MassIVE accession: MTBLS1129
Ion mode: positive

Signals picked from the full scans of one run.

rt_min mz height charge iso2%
0.87 266.033 3.9e4 - -
1.01 216.056 6.2e4 1 -
1.01 132.102 5.6e4 1 -
1.02 214.919 8.7e5 1 -
1.02 84.960 8.4e5 - -
1.02 186.924 1.8e5 - -
1.02 344.878 1.6e5 - -
1.02 232.930 9.5e4 - -
1.02 298.044 9.2e4 - -
1.02 279.096 6.3e4 - -
1.27 268.103 5.9e4 1 -
1.49 152.056 6.5e4 1 -
1.49 137.047 7.3e5 1 -
1.49 291.070 4.5e5 - -
1.50 559.150 4.8e5 1 3
1.50 307.045 1.1e5 - -
1.50 353.041 4.7e4 1 -
1.51 292.073 4.1e4 1 -
1.52 84.960 8.1e5 - -
1.52 214.919 8.0e5 - -
1.52 344.878 1.4e5 - -
1.52 232.930 9.1e4 - -
1.52 298.044 8.3e4 1 -
1.52 97.992 6.7e4 - -
1.52 279.096 5.8e4 - -
1.60 214.090 6.4e4 - -
1.67 173.078 5.8e4 1 1
1.73 143.998 1.9e5 1 -
1.78 188.066 7.5e4 1 -
1.91 120.082 2.4e6 1 -
1.91 166.087 4.1e5 1 1
1.91 103.055 3.5e5 1 -
1.91 250.038 6.6e4 - -
1.91 369.112 4.0e4 1 -
1.91 118.066 4.0e4 - -
1.91 95.049 3.9e4 1 -
1.94 320.099 1.5e5 1 -
2.02 214.919 8.1e5 1 -
2.02 84.960 7.8e5 - -
2.02 474.837 1.7e5 - -
2.02 186.924 1.6e5 - -
2.02 344.878 1.4e5 - -
2.02 232.929 8.6e4 - -
2.02 298.044 6.5e4 - -
2.04 427.224 6.3e4 2 -
2.10 172.073 1.5e6 1 1
2.10 128.046 3.5e5 - -
2.11 217.104 4.4e5 1 1
2.13 230.141 9.3e4 1 -
2.23 297.169 1.6e5 2 -
2.23 232.154 5.3e4 1 -
2.23 365.213 1.4e5 2 -
2.24 302.195 7.5e4 1 2
2.29 261.130 6.5e4 1 -
2.34 485.359 4.2e4 1 4
2.34 188.071 1.2e6 1 1
2.34 146.060 1.5e5 1 -
2.34 118.066 7.5e4 1 -
2.34 205.097 4.7e4 1 -
2.45 686.317 4.3e4 - -
2.49 458.553 3.7e4 3 -
2.50 760.882 3.8e4 2 -
2.52 214.919 8.7e5 1 -
2.52 84.960 8.1e5 - -
2.52 344.878 1.5e5 - -
2.52 232.930 9.8e4 - -
2.52 298.045 5.5e4 - -
2.52 279.094 4.7e4 1 -
2.54 510.585 5.4e5 3 -
2.54 765.368 1.1e5 2 -
2.54 523.234 6.0e4 3 -
2.54 392.677 4.0e4 2 -
2.55 396.872 6.4e4 3 -
2.58 547.760 7.2e4 2 -
2.60 583.278 4.8e4 2 -
2.62 652.807 2.3e5 2 -
2.62 448.188 3.9e4 3 -
2.62 316.212 1.7e5 1 2
2.70 543.616 2.1e5 3 -
2.70 814.919 3.7e4 2 -
2.71 541.286 4.5e4 2 -
2.79 248.223 7.1e4 1 -
2.82 578.307 4.6e4 3 -
2.88 785.395 6.6e4 2 -
2.88 536.582 3.8e4 3 -
2.89 393.200 5.2e5 2 -
2.89 393.452 4.6e5 1 -
2.89 520.803 3.8e5 2 -
2.89 523.932 3.0e5 3 -
2.89 393.955 5.5e4 - -
2.95 599.844 4.0e4 2 -
2.96 448.210 7.8e4 3 -
3.02 214.919 8.7e5 1 -
3.02 84.960 7.8e5 - -
3.02 344.878 1.6e5 - -
3.02 232.929 9.8e4 - -
3.02 298.045 4.8e4 - -
3.13 470.761 1.4e5 2 -
3.18 182.189 6.3e4 1 -
3.22 286.227 5.7e4 2 -
3.26 622.348 6.2e4 2 -
3.26 339.046 4.8e4 1 8
3.48 329.184 6.7e4 1 -
3.52 214.919 8.2e5 1 -
3.52 84.960 7.5e5 - -
3.52 344.878 1.4e5 - -
3.52 232.929 9.3e4 - -
3.53 125.987 1.7e5 - -
3.55 218.212 8.9e4 1 -
3.62 233.080 1.6e5 1 -
4.01 214.919 8.3e5 1 -
4.01 84.960 7.3e5 - -
4.01 344.879 1.5e5 - -
4.01 298.044 3.7e4 - -
4.03 705.196 3.7e4 - -
4.03 716.204 4.2e4 2 -
4.03 576.567 4.2e4 - -
4.04 585.375 5.9e4 - -
4.04 727.209 5.0e4 - -
4.04 585.573 4.6e4 - -
4.04 586.365 4.5e4 - -
4.04 585.174 3.7e4 - -
4.04 594.180 7.6e4 - -
4.04 594.380 6.0e4 - -
4.04 738.214 5.2e4 2 -
4.04 595.369 3.9e4 1 -
4.05 595.168 5.3e4 - -
4.05 593.980 4.6e4 - -
4.05 594.969 4.0e4 1 -
4.05 602.981 7.9e4 - -
4.05 603.182 6.4e4 - -
4.05 603.977 6.3e4 - -
4.05 749.224 5.2e4 2 -
4.05 602.783 5.0e4 - -
4.05 604.177 4.5e4 - -
4.05 603.775 4.3e4 - -
4.06 611.791 9.3e4 - -
4.06 611.989 7.6e4 - -
4.06 612.778 6.7e4 1 -
4.06 611.589 6.0e4 - -
4.06 760.227 5.7e4 2 -
4.06 612.981 5.3e4 1 -
4.06 612.580 5.1e4 1 -
4.06 612.191 4.4e4 - -
4.06 620.597 1.0e5 - -
4.06 620.796 8.0e4 - -
4.06 621.586 7.1e4 - -
4.06 620.395 6.8e4 - -
4.06 621.787 5.9e4 - -
4.06 770.983 3.9e4 2 -
4.07 771.232 6.2e4 2 -
4.07 621.384 5.2e4 - -
4.07 620.996 4.7e4 - -
4.07 629.400 1.1e5 - -
4.07 629.603 9.6e4 - -
4.07 630.393 7.5e4 - -
4.07 629.202 6.5e4 - -
4.07 782.240 6.1e4 2 -
4.07 630.589 5.8e4 1 -
4.07 630.190 5.3e4 1 -
4.07 629.800 4.8e4 - -
4.08 638.206 1.1e5 - -
4.08 638.403 8.8e4 - -
4.08 639.198 8.2e4 - -
4.08 638.004 6.3e4 - -
4.08 639.395 6.2e4 - -
4.08 793.248 5.8e4 2 -
4.08 638.997 5.3e4 1 -
4.08 638.607 5.2e4 - -
4.08 647.012 1.0e5 - -
4.08 647.211 9.0e4 - -
4.08 648.002 7.3e4 - -
4.08 804.254 6.1e4 2 -
4.08 648.201 5.9e4 1 -
4.08 647.802 5.0e4 - -
4.08 647.409 4.9e4 - -
4.08 543.006 3.9e4 - -
4.09 646.809 5.9e4 - -
4.09 657.009 5.6e4 - -
4.09 655.817 9.7e4 - -
4.09 656.018 9.1e4 - -
4.09 656.807 6.8e4 1 -
4.09 815.262 6.2e4 2 -
4.09 655.614 5.3e4 - -
4.09 656.217 5.3e4 - -
4.09 550.345 5.0e4 3 -
4.09 656.608 4.9e4 - -
4.09 549.520 4.5e4 3 -
4.09 816.502 3.8e4 2 -
4.10 664.620 9.8e4 - -
4.10 664.820 8.6e4 - -
4.10 665.612 6.8e4 1 -
4.10 557.683 6.2e4 - -
4.10 826.269 5.8e4 2 -
4.10 665.813 5.7e4 1 -
4.10 664.419 5.3e4 - -
4.10 665.021 4.9e4 - -
4.10 556.854 4.9e4 3 -
4.10 665.413 4.6e4 1 -
4.10 673.425 8.8e4 - -
4.10 673.627 8.3e4 - -
4.10 674.419 6.5e4 - -
4.10 837.273 6.0e4 2 -
4.10 565.020 5.9e4 3 -
4.10 564.194 5.6e4 3 -
4.10 674.617 5.5e4 - -
4.10 673.827 5.3e4 - -
4.10 673.226 5.1e4 - -
4.10 674.217 4.7e4 1 -
4.10 838.513 3.7e4 2 -
4.10 564.851 3.7e4 3 -
4.11 682.233 9.4e4 - -
4.11 682.434 7.9e4 - -
4.11 571.699 6.5e4 - -
4.11 571.532 6.4e4 3 -
4.11 572.358 6.4e4 3 -
4.11 683.223 5.8e4 1 -
4.11 848.530 5.6e4 - -
4.11 848.280 5.5e4 2 -
4.11 683.421 5.4e4 1 -
4.11 682.632 4.8e4 - -
4.11 682.030 4.8e4 - -
4.11 683.024 4.5e4 1 -
4.11 683.623 3.8e4 1 -
4.12 691.037 8.1e4 - -
4.12 579.695 7.6e4 - -
4.12 691.238 7.2e4 - -
4.12 578.868 6.6e4 3 -
4.12 692.027 5.6e4 1 -
4.12 859.291 5.1e4 2 -
4.12 572.191 5.1e4 3 -
4.12 692.227 4.7e4 - -
4.12 579.528 4.7e4 3 -
4.12 691.436 4.3e4 - -
4.12 690.834 4.0e4 - -
4.12 580.031 3.8e4 - -
4.12 586.207 7.6e4 3 -
4.12 699.843 7.5e4 - -
4.12 587.032 6.6e4 3 -
4.12 700.043 6.3e4 - -
4.12 870.292 5.1e4 2 -
4.12 870.544 4.8e4 - -
4.12 700.833 4.6e4 - -
4.12 701.034 4.3e4 - -
4.12 586.869 4.3e4 3 -
4.12 586.043 4.2e4 3 -
4.12 578.701 4.1e4 3 -
4.12 700.244 3.8e4 - -
4.13 594.370 7.2e4 3 -
4.13 708.645 5.8e4 - -
4.13 708.847 5.7e4 - -
4.13 881.300 4.6e4 2 -
4.13 881.550 4.0e4 - -
4.13 709.838 3.9e4 1 -
4.13 601.053 7.1e4 - -
4.13 593.712 7.1e4 - -
4.13 593.544 7.1e4 3 -
4.13 717.452 5.6e4 - -
4.13 717.651 5.5e4 - -
4.13 594.201 4.5e4 3 -
4.13 892.305 4.3e4 2 -
4.13 709.637 4.3e4 1 -
4.13 892.556 4.0e4 - -
4.13 718.442 3.9e4 1 -
4.13 595.198 3.9e4 - -
4.13 600.712 3.8e4 - -
4.14 601.708 6.5e4 3 -
4.14 600.883 6.5e4 3 -
4.14 608.221 6.5e4 3 -
4.14 903.311 3.9e4 2 -
4.14 903.563 3.7e4 - -
4.14 609.046 6.0e4 3 -
4.14 615.725 5.9e4 - -
4.14 616.385 5.1e4 3 -
4.14 726.259 5.0e4 - -
4.14 726.458 4.9e4 - -
4.14 735.264 4.0e4 - -
4.14 608.883 4.0e4 3 -
4.14 616.218 3.9e4 3 -
4.14 727.250 3.7e4 - -
4.15 615.559 5.5e4 3 -
4.15 622.895 5.0e4 3 -
4.15 735.064 3.8e4 - -
4.15 623.722 4.9e4 3 -
4.15 630.401 4.4e4 - -
4.15 631.061 4.2e4 - -
4.16 637.575 4.1e4 3 -
4.16 630.233 4.1e4 3 -
4.16 637.740 3.9e4 - -
4.28 435.167 1.6e5 1 45
4.28 246.244 1.6e5 1 -
4.28 187.127 4.6e4 1 5
4.32 261.110 6.3e4 1 -
4.39 261.110 1.7e5 1 -
4.51 214.919 8.3e5 1 -
4.51 84.960 7.2e5 - -
4.51 279.094 4.4e4 - -
4.66 158.154 8.8e4 1 -
4.73 292.153 5.5e4 1 -
4.87 125.987 1.7e5 - -
4.90 299.183 4.1e4 1 -
4.91 275.277 7.0e4 1 -
4.94 230.246 5.6e4 1 -
4.98 290.269 4.9e4 1 -
5.01 214.919 7.8e5 - -
5.01 84.960 6.7e5 - -
5.01 474.838 1.7e5 - -
5.01 186.924 1.6e5 - -
5.01 344.878 1.3e5 - -
5.08 200.236 3.8e4 1 -
5.11 288.291 4.0e4 1 -
5.14 242.285 2.1e5 1 -
5.24 228.270 1.1e5 1 -
5.34 280.263 4.0e4 1 -
5.35 387.323 9.5e4 1 2
5.44 346.198 5.3e4 1 2
5.45 459.245 4.7e5 1 3
5.45 475.221 1.2e5 1 7
5.46 429.368 4.1e4 1 -
5.51 413.337 1.4e5 1 3
5.51 214.920 7.7e5 - -
5.51 84.961 6.5e5 - -
5.51 474.838 1.6e5 - -
5.51 186.924 1.5e5 - -
5.51 344.878 1.3e5 1 -
5.51 279.096 4.5e4 1 -
5.53 302.305 4.9e4 1 2
5.62 354.284 1.2e5 1 2
5.62 359.239 9.6e4 1 2
5.63 468.309 9.2e4 1 3
5.63 337.105 1.1e5 1 2
5.65 263.201 4.6e4 - -
5.74 289.139 4.7e4 1 2
5.75 300.292 4.3e4 1 -
5.75 282.281 4.6e5 1 2
5.75 300.288 4.5e4 1 -
5.78 452.278 4.7e4 1 -
5.80 494.326 3.9e5 1 2
5.80 266.638 5.6e4 2 -
5.81 104.106 4.8e4 1 -
5.85 299.219 1.2e5 1 2
5.90 302.305 9.6e4 1 -
5.91 520.340 1.7e5 1 3
5.96 482.323 1.3e5 1 3
5.99 568.341 1.6e5 1 4
6.00 478.294 2.1e5 1 3
6.00 502.292 7.6e4 1 -
6.01 214.919 7.0e5 1 -
6.01 84.960 5.9e5 - -
6.01 232.930 8.1e4 - -
6.02 520.341 2.5e6 1 3
6.02 542.323 5.0e5 1 -
6.02 544.338 3.2e5 1 3
6.02 279.647 3.0e5 2 -
6.02 104.106 1.2e5 1 -
6.02 520.570 1.2e5 1 -
6.02 604.292 8.5e4 1 6
6.02 566.320 5.4e4 1 -
6.02 520.752 4.7e4 1 -
6.02 291.646 4.5e4 2 -
6.13 508.340 5.5e4 1 3
6.15 454.293 1.2e5 1 2
6.15 313.273 8.1e4 1 2
6.17 462.298 4.8e4 1 -
6.17 496.339 2.1e6 1 3
6.17 518.322 7.7e5 1 -
6.17 267.648 2.9e5 2 -
6.17 496.567 1.2e5 1 -
6.17 580.292 1.0e5 1 5
6.17 515.312 4.3e4 2 -
6.17 184.072 4.2e4 - -
6.17 496.740 4.1e4 - -
6.17 534.295 3.9e4 1 8
6.18 104.106 8.6e4 1 -
6.27 313.236 2.5e5 1 2
6.27 546.356 1.0e5 1 4
6.27 269.210 8.2e4 1 1
6.27 752.515 7.3e4 1 8
6.27 568.337 6.6e4 1 -
6.28 357.260 4.5e4 1 -
6.28 291.251 3.7e4 1 -
6.28 454.295 2.2e6 1 2
6.28 476.274 2.7e5 1 -
6.28 436.282 2.4e5 1 2
6.28 708.487 1.6e5 1 6
6.28 246.623 1.6e5 2 -
6.28 492.240 1.5e5 1 -
6.28 454.509 1.2e5 1 -
6.28 449.198 7.9e4 1 3
6.28 473.268 5.8e4 2 -
6.28 454.679 4.6e4 1 -
6.29 664.462 2.0e5 1 6
6.30 494.290 2.5e5 2 -
6.30 987.573 8.7e4 1 -
6.30 669.418 5.1e4 1 6
6.31 496.347 6.3e6 - -
6.31 518.322 2.2e6 - -
6.32 497.347 3.9e6 1 3
6.32 991.673 1.7e6 1 11
6.32 496.567 1.4e6 1 -
